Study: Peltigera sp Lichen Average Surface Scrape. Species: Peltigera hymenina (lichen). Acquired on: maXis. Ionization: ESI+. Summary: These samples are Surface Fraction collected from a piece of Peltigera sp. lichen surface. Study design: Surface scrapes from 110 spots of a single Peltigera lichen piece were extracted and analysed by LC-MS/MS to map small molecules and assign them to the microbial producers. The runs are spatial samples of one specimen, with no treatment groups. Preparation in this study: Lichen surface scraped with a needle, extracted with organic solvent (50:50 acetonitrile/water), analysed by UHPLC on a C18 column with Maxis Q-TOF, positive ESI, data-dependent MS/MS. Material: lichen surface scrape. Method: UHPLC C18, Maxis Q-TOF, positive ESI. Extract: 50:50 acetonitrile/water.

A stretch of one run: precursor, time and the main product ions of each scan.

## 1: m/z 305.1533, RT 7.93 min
m=125.114 i=7
m=143.044 i=7
m=156.969 i=7
m=185.883 i=8
m=224.909 i=6
m=237.796 i=7
m=245.116 i=7
m=260.118 i=6
m=271.131 i=7
m=272.976 i=6
m=281.019 i=6
m=287.144 i=7
m=303.114 i=10
m=305.154 i=100

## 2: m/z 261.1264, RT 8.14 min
m=105.040 i=10
m=156.888 i=5
m=162.943 i=8
m=164.015 i=5
m=167.111 i=6
m=171.115 i=6
m=181.085 i=7
m=185.111 i=6
m=189.086 i=6
m=222.915 i=8
m=236.145 i=6
m=257.989 i=6
m=259.150 i=7
m=261.129 i=100

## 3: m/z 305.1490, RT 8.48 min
m=152.071 i=80
m=156.972 i=69
m=164.075 i=69
m=190.033 i=71
m=208.088 i=89
m=209.117 i=98
m=246.905 i=100
m=249.108 i=75
m=265.905 i=82
m=270.090 i=69
m=270.240 i=71
m=276.102 i=78
m=296.851 i=80
m=297.321 i=69

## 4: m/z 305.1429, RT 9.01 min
m=105.069 i=58
m=179.087 i=59
m=196.905 i=63
m=213.018 i=76
m=242.048 i=57
m=243.133 i=54
m=246.096 i=69
m=246.896 i=55
m=262.994 i=54
m=263.902 i=58
m=278.985 i=100
m=287.115 i=78
m=303.101 i=88
m=303.127 i=91

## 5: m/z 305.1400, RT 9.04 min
m=145.094 i=47
m=172.864 i=51
m=179.084 i=49
m=190.874 i=58
m=203.063 i=52
m=241.085 i=59
m=263.893 i=51
m=265.910 i=51
m=269.097 i=62
m=282.881 i=49
m=283.055 i=69
m=284.910 i=62
m=287.172 i=65
m=303.124 i=100

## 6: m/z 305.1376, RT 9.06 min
m=94.960 i=74
m=161.136 i=63
m=163.149 i=52
m=175.084 i=62
m=186.065 i=52
m=187.030 i=55
m=206.029 i=56
m=217.128 i=58
m=255.100 i=71
m=263.911 i=100
m=265.144 i=55
m=268.875 i=52
m=302.124 i=59
m=303.128 i=75

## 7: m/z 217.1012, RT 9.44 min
m=99.877 i=8
m=118.920 i=7
m=128.946 i=8
m=130.011 i=7
m=142.023 i=7
m=143.981 i=9
m=151.015 i=6
m=158.968 i=9
m=163.144 i=7
m=173.998 i=10
m=186.071 i=8
m=205.025 i=9
m=215.065 i=7
m=217.104 i=100

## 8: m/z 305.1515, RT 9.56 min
m=46.904 i=8
m=115.055 i=7
m=153.089 i=7
m=157.094 i=7
m=165.051 i=7
m=167.082 i=8
m=190.871 i=7
m=205.212 i=7
m=233.068 i=7
m=239.243 i=7
m=245.896 i=10
m=303.115 i=10
m=303.155 i=8
m=305.155 i=100

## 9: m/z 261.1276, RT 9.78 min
m=107.047 i=4
m=124.054 i=4
m=130.073 i=6
m=203.872 i=5
m=218.129 i=5
m=222.086 i=4
m=226.039 i=5
m=229.084 i=5
m=234.283 i=5
m=236.940 i=5
m=243.170 i=5
m=245.113 i=5
m=249.203 i=6
m=261.130 i=100

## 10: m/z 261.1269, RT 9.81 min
m=132.152 i=6
m=133.094 i=5
m=135.123 i=7
m=141.863 i=6
m=159.144 i=5
m=166.108 i=5
m=189.093 i=5
m=194.149 i=6
m=214.234 i=5
m=219.050 i=5
m=222.899 i=5
m=242.971 i=5
m=259.160 i=5
m=261.130 i=100

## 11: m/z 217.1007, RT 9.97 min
m=47.983 i=6
m=67.990 i=5
m=134.935 i=4
m=155.072 i=5
m=160.006 i=5
m=165.063 i=5
m=174.106 i=5
m=176.943 i=5
m=180.920 i=5
m=181.993 i=5
m=195.026 i=6
m=198.090 i=5
m=207.030 i=5
m=217.102 i=100

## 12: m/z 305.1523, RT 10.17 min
m=94.948 i=6
m=107.050 i=7
m=149.132 i=7
m=177.218 i=6
m=179.878 i=9
m=247.133 i=6
m=249.180 i=7
m=262.851 i=7
m=282.060 i=6
m=288.170 i=7
m=288.258 i=6
m=289.080 i=6
m=303.123 i=12
m=305.155 i=100

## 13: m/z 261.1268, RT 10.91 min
m=90.122 i=4
m=104.002 i=4
m=116.929 i=4
m=133.072 i=4
m=139.976 i=3
m=176.981 i=4
m=189.085 i=3
m=190.855 i=4
m=193.908 i=3
m=213.131 i=4
m=214.051 i=4
m=241.212 i=3
m=245.157 i=4
m=261.130 i=100

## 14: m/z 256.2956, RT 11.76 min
m=113.929 i=8
m=123.099 i=8
m=132.908 i=9
m=179.070 i=9
m=194.779 i=9
m=195.912 i=16
m=209.166 i=12
m=213.923 i=13
m=214.097 i=8
m=215.944 i=9
m=231.939 i=8
m=240.196 i=10
m=244.033 i=8
m=256.298 i=100

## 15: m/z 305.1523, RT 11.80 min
m=103.111 i=3
m=149.062 i=4
m=178.033 i=4
m=215.781 i=4
m=224.101 i=4
m=225.145 i=4
m=227.112 i=3
m=238.072 i=3
m=254.208 i=3
m=256.257 i=5
m=270.057 i=4
m=286.022 i=4
m=300.355 i=4
m=305.156 i=100

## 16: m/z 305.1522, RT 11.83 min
m=57.067 i=85
m=225.137 i=100
m=228.774 i=82
m=236.132 i=80
m=241.942 i=71
m=242.249 i=75
m=246.077 i=74
m=257.273 i=83
m=263.892 i=72
m=264.966 i=77
m=270.316 i=74
m=290.300 i=88
m=303.155 i=85
m=303.295 i=75

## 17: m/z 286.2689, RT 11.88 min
m=100.076 i=7
m=105.950 i=9
m=108.941 i=7
m=158.119 i=8
m=167.054 i=10
m=200.242 i=6
m=211.027 i=7
m=246.096 i=6
m=247.074 i=6
m=251.202 i=7
m=263.966 i=6
m=268.069 i=7
m=268.263 i=100
m=269.269 i=8

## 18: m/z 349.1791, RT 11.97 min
m=129.990 i=8
m=179.862 i=9
m=195.049 i=7
m=217.157 i=7
m=221.934 i=7
m=232.922 i=9
m=287.205 i=11
m=289.128 i=7
m=298.919 i=9
m=313.074 i=7
m=331.184 i=7
m=347.183 i=11
m=347.265 i=7
m=349.184 i=100

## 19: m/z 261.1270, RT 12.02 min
m=56.972 i=3
m=143.080 i=4
m=146.105 i=4
m=147.110 i=4
m=187.787 i=4
m=203.111 i=4
m=216.076 i=3
m=221.117 i=4
m=223.015 i=3
m=226.138 i=3
m=259.157 i=3
m=261.131 i=100

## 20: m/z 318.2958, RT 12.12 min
m=107.851 i=17
m=157.082 i=19
m=159.971 i=20
m=184.883 i=17
m=199.137 i=17
m=240.131 i=17
m=282.279 i=51
m=283.695 i=19
m=286.121 i=18
m=289.155 i=19
m=300.287 i=43
m=306.113 i=19
m=316.040 i=18
m=316.320 i=100

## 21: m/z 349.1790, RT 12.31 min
m=93.856 i=80
m=152.071 i=91
m=155.976 i=93
m=189.124 i=85
m=223.102 i=84
m=248.227 i=75
m=284.188 i=87
m=306.998 i=82
m=307.982 i=85
m=319.819 i=89
m=325.102 i=85
m=329.325 i=78
m=331.181 i=80
m=343.308 i=100

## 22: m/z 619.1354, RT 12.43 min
m=143.080 i=11
m=199.074 i=10
m=224.864 i=10
m=234.117 i=10
m=388.771 i=9
m=483.134 i=10
m=501.143 i=11
m=501.177 i=12
m=502.147 i=9
m=515.503 i=11
m=528.728 i=9
m=555.338 i=9
m=557.154 i=11
m=619.143 i=100

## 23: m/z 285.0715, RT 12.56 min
m=156.136 i=12
m=168.036 i=8
m=171.000 i=8
m=183.077 i=7
m=195.063 i=8
m=199.859 i=12
m=215.866 i=9
m=219.917 i=10
m=238.881 i=8
m=242.061 i=9
m=252.286 i=8
m=270.052 i=15
m=283.173 i=11
m=285.073 i=100

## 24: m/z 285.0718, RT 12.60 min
m=133.980 i=6
m=135.044 i=7
m=161.895 i=6
m=181.159 i=7
m=183.069 i=6
m=201.051 i=5
m=236.108 i=8
m=242.056 i=39
m=243.059 i=11
m=267.245 i=7
m=270.053 i=28
m=273.068 i=6
m=283.177 i=10
m=285.074 i=100

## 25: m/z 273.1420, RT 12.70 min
m=70.988 i=5
m=96.929 i=6
m=102.943 i=5
m=128.951 i=5
m=144.919 i=5
m=153.025 i=6
m=153.091 i=5
m=169.098 i=5
m=224.155 i=6
m=236.944 i=6
m=245.962 i=6
m=257.142 i=5
m=264.011 i=5
m=273.145 i=100

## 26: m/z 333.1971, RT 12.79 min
m=132.047 i=9
m=145.065 i=6
m=187.082 i=6
m=214.094 i=8
m=217.102 i=6
m=239.170 i=6
m=272.263 i=6
m=278.236 i=6
m=287.173 i=6
m=298.888 i=6
m=308.873 i=7
m=318.223 i=6
m=326.913 i=8
m=333.202 i=100

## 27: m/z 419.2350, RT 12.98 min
m=205.153 i=66
m=233.044 i=70
m=257.190 i=71
m=271.112 i=100
m=281.867 i=69
m=290.839 i=71
m=322.267 i=94
m=336.117 i=67
m=339.153 i=82
m=350.231 i=65
m=385.236 i=66
m=389.714 i=66
m=403.223 i=69
m=409.217 i=72

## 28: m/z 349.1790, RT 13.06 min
m=191.047 i=5
m=198.965 i=5
m=227.106 i=5
m=241.286 i=6
m=249.156 i=5
m=263.123 i=6
m=265.112 i=5
m=293.074 i=5
m=302.038 i=5
m=303.101 i=5
m=309.125 i=5
m=311.309 i=5
m=324.162 i=5
m=349.183 i=100

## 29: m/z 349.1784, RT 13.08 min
m=81.962 i=6
m=138.927 i=6
m=179.089 i=6
m=185.918 i=5
m=234.081 i=6
m=281.901 i=6
m=295.341 i=8
m=303.063 i=7
m=307.058 i=6
m=311.200 i=6
m=329.152 i=6
m=339.021 i=5
m=346.920 i=5
m=349.181 i=100

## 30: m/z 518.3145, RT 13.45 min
m=104.136 i=8
m=132.086 i=7
m=134.963 i=10
m=147.920 i=8
m=173.018 i=8
m=184.070 i=100
m=185.075 i=16
m=281.052 i=10
m=295.176 i=8
m=364.110 i=8
m=404.219 i=8
m=424.037 i=9
m=493.819 i=9
m=502.303 i=8

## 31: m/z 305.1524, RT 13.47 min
m=109.053 i=5
m=122.035 i=5
m=123.959 i=5
m=131.086 i=7
m=151.135 i=6
m=225.934 i=6
m=233.187 i=5
m=238.911 i=5
m=253.190 i=6
m=259.089 i=6
m=263.135 i=5
m=279.882 i=6
m=303.134 i=21
m=305.156 i=100

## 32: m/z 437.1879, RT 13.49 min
m=137.020 i=1
m=166.029 i=1
m=226.066 i=1
m=234.072 i=1
m=259.141 i=1
m=261.269 i=1
m=299.256 i=10
m=304.127 i=1
m=337.267 i=1
m=367.144 i=1
m=383.317 i=1
m=425.079 i=1
m=435.271 i=1
m=437.194 i=100

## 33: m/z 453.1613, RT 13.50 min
m=109.134 i=5
m=133.117 i=6
m=197.125 i=6
m=216.035 i=6
m=228.145 i=6
m=237.133 i=5
m=239.161 i=18
m=240.153 i=6
m=265.125 i=6
m=311.255 i=100
m=312.257 i=25
m=329.271 i=6
m=350.164 i=6
m=453.167 i=63

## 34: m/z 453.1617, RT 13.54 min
m=97.068 i=8
m=195.079 i=7
m=239.125 i=8
m=239.161 i=95
m=240.166 i=14
m=251.092 i=9
m=293.125 i=7
m=311.257 i=47
m=312.264 i=18
m=323.246 i=8
m=367.251 i=8
m=433.036 i=7
m=441.991 i=8
m=453.168 i=100

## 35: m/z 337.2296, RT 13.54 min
m=65.033 i=9
m=210.097 i=8
m=211.794 i=8
m=230.844 i=8
m=236.093 i=10
m=239.161 i=19
m=243.179 i=8
m=265.946 i=9
m=283.802 i=7
m=317.113 i=7
m=318.170 i=8
m=335.181 i=9
m=335.221 i=30
m=337.233 i=100

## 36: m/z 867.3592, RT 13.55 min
m=159.079 i=4
m=233.075 i=5
m=325.914 i=4
m=383.843 i=4
m=404.981 i=4
m=437.197 i=12
m=438.188 i=6
m=453.167 i=100
m=454.169 i=29
m=455.168 i=14
m=456.131 i=4
m=456.161 i=5
m=515.455 i=4
m=635.282 i=4

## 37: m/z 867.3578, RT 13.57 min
m=158.961 i=5
m=202.125 i=5
m=220.017 i=4
m=309.125 i=5
m=329.108 i=5
m=421.887 i=5
m=453.166 i=100
m=454.171 i=28
m=454.293 i=5
m=455.162 i=12
m=456.177 i=11
m=527.361 i=5
m=712.864 i=5
m=829.304 i=5

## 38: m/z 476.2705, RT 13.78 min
m=57.935 i=7
m=149.138 i=7
m=229.036 i=9
m=233.206 i=8
m=243.215 i=8
m=250.106 i=9
m=263.094 i=10
m=299.265 i=9
m=323.160 i=8
m=335.258 i=100
m=336.262 i=36
m=371.152 i=8
m=419.313 i=12
m=459.276 i=11

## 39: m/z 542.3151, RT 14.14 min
m=73.881 i=29
m=146.980 i=50
m=164.994 i=30
m=184.071 i=100
m=200.760 i=31
m=245.223 i=29
m=263.239 i=32
m=324.933 i=35
m=337.262 i=57
m=337.288 i=37
m=353.228 i=34
m=483.248 i=89
m=507.491 i=48
m=539.798 i=30

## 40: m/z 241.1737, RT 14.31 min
m=44.957 i=5
m=121.100 i=5
m=127.974 i=6
m=157.814 i=5
m=160.952 i=6
m=180.929 i=5
m=186.930 i=6
m=191.945 i=5
m=199.972 i=5
m=200.978 i=6
m=221.046 i=6
m=234.121 i=6
m=239.158 i=10
m=241.176 i=100

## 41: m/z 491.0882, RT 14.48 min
m=151.040 i=9
m=163.141 i=10
m=172.910 i=9
m=173.021 i=100
m=174.024 i=18
m=191.034 i=27
m=237.218 i=9
m=260.170 i=9
m=267.147 i=10
m=313.257 i=9
m=323.049 i=21
m=341.065 i=12
m=489.283 i=10
m=491.085 i=10

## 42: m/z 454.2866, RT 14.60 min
m=121.846 i=9
m=140.959 i=10
m=167.079 i=10
m=189.099 i=10
m=202.181 i=11
m=242.177 i=12
m=282.275 i=18
m=313.198 i=11
m=313.270 i=100
m=314.278 i=37
m=372.844 i=10
m=436.285 i=20
m=437.278 i=12
m=454.291 i=51

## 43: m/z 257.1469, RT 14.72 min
m=93.069 i=7
m=109.978 i=7
m=137.127 i=7
m=158.998 i=8
m=169.128 i=7
m=177.171 i=8
m=185.056 i=7
m=189.159 i=7
m=213.923 i=10
m=215.883 i=7
m=215.941 i=7
m=237.218 i=11
m=255.133 i=46
m=257.148 i=100

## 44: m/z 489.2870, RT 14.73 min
m=80.092 i=7
m=137.974 i=7
m=236.153 i=8
m=255.132 i=59
m=256.133 i=7
m=257.099 i=7
m=257.149 i=100
m=258.153 i=15
m=259.156 i=13
m=273.144 i=13
m=275.162 i=21
m=301.139 i=7
m=487.295 i=9
m=487.331 i=10

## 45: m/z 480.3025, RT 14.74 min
m=150.135 i=5
m=225.143 i=6
m=321.315 i=10
m=322.318 i=6
m=339.288 i=100
m=340.290 i=38
m=341.296 i=9
m=343.082 i=5
m=421.351 i=6
m=423.238 i=5
m=433.967 i=5
m=461.429 i=18
m=461.490 i=5
m=462.425 i=7

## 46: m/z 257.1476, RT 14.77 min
m=79.996 i=3
m=101.940 i=3
m=121.104 i=3
m=139.045 i=3
m=157.077 i=3
m=162.798 i=4
m=171.993 i=3
m=180.990 i=3
m=181.921 i=3
m=183.913 i=9
m=207.876 i=4
m=255.134 i=28
m=255.180 i=3
m=257.150 i=100

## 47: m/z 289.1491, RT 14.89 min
m=135.862 i=25
m=175.142 i=29
m=233.090 i=70
m=238.063 i=33
m=240.254 i=27
m=241.125 i=33
m=251.113 i=41
m=254.065 i=35
m=267.824 i=32
m=273.213 i=32
m=274.237 i=40
m=275.078 i=39
m=287.120 i=31
m=287.161 i=100

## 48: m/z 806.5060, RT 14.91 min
m=135.116 i=5
m=146.984 i=9
m=241.134 i=5
m=334.208 i=6
m=391.228 i=5
m=481.264 i=6
m=652.782 i=5
m=673.302 i=5
m=684.160 i=5
m=767.140 i=5
m=778.499 i=8
m=790.580 i=6
m=804.502 i=5
m=806.513 i=100

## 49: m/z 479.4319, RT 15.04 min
m=138.070 i=40
m=184.081 i=33
m=308.290 i=69
m=321.325 i=100
m=322.328 i=81
m=332.236 i=36
m=339.290 i=57
m=340.297 i=41
m=421.359 i=62
m=439.026 i=36
m=460.322 i=34
m=461.431 i=42
m=462.429 i=80
m=463.429 i=37

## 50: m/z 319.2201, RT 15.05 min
m=139.985 i=19
m=181.143 i=21
m=183.959 i=20
m=228.046 i=18
m=240.092 i=18
m=241.228 i=25
m=259.167 i=19
m=265.187 i=19
m=266.716 i=19
m=278.872 i=21
m=300.798 i=24
m=301.211 i=100
m=302.212 i=28
m=317.670 i=26

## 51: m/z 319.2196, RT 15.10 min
m=102.915 i=3
m=158.958 i=3
m=161.136 i=4
m=164.108 i=4
m=178.081 i=3
m=178.998 i=3
m=181.033 i=3
m=191.020 i=3
m=239.866 i=3
m=266.946 i=3
m=285.228 i=3
m=301.213 i=14
m=304.207 i=3
m=319.224 i=100

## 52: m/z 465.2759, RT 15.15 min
m=105.070 i=6
m=142.176 i=6
m=167.002 i=6
m=181.156 i=7
m=218.064 i=6
m=244.182 i=7
m=269.223 i=6
m=281.059 i=7
m=300.783 i=6
m=349.244 i=7
m=419.234 i=6
m=462.307 i=6
m=463.288 i=7
m=465.282 i=100

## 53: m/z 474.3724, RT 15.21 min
m=85.865 i=9
m=144.103 i=9
m=145.103 i=12
m=162.109 i=11
m=236.148 i=100
m=237.154 i=14
m=263.242 i=8
m=390.009 i=10
m=391.010 i=11
m=435.327 i=8
m=439.305 i=15
m=456.364 i=13
m=471.351 i=11
m=474.378 i=100

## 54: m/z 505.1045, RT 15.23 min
m=151.041 i=16
m=152.902 i=11
m=170.067 i=11
m=173.020 i=100
m=174.024 i=18
m=185.127 i=10
m=205.048 i=16
m=258.036 i=12
m=269.205 i=20
m=324.049 i=18
m=339.299 i=16
m=356.070 i=10
m=380.264 i=11
m=503.308 i=16

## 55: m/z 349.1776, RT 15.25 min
m=100.908 i=5
m=137.055 i=5
m=151.040 i=5
m=191.179 i=6
m=198.228 i=5
m=253.894 i=5
m=254.948 i=7
m=279.899 i=5
m=291.179 i=5
m=303.139 i=5
m=322.809 i=7
m=326.025 i=5
m=341.033 i=6
m=349.182 i=100

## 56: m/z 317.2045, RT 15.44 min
m=119.082 i=5
m=134.940 i=5
m=136.124 i=6
m=159.174 i=5
m=173.127 i=7
m=173.861 i=5
m=177.022 i=5
m=177.115 i=5
m=259.169 i=5
m=293.898 i=5
m=297.152 i=5
m=310.140 i=5
m=315.157 i=32
m=317.207 i=100

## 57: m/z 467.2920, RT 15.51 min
m=157.843 i=3
m=165.051 i=3
m=173.074 i=3
m=218.126 i=3
m=225.118 i=3
m=232.170 i=4
m=253.124 i=4
m=292.318 i=3
m=300.814 i=3
m=321.191 i=4
m=364.745 i=3
m=391.354 i=4
m=465.334 i=4
m=467.295 i=100

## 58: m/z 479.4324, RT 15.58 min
m=117.088 i=4
m=146.919 i=4
m=321.322 i=12
m=322.328 i=5
m=394.736 i=4
m=421.365 i=12
m=422.367 i=8
m=461.424 i=15
m=462.433 i=16
m=463.431 i=5
m=477.278 i=5
m=477.309 i=5
m=477.425 i=5
m=479.438 i=100

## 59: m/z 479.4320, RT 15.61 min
m=125.106 i=4
m=167.074 i=5
m=182.058 i=4
m=225.140 i=8
m=321.334 i=11
m=350.089 i=4
m=421.358 i=9
m=437.724 i=4
m=461.424 i=26
m=462.429 i=13
m=465.308 i=5
m=477.262 i=5
m=477.348 i=8
m=479.438 i=100

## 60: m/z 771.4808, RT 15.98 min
m=158.966 i=6
m=184.074 i=5
m=226.165 i=6
m=226.959 i=6
m=239.197 i=6
m=240.103 i=7
m=266.010 i=5
m=268.069 i=7
m=315.145 i=6
m=339.963 i=5
m=419.295 i=6
m=613.079 i=6
m=754.381 i=5
m=771.481 i=100
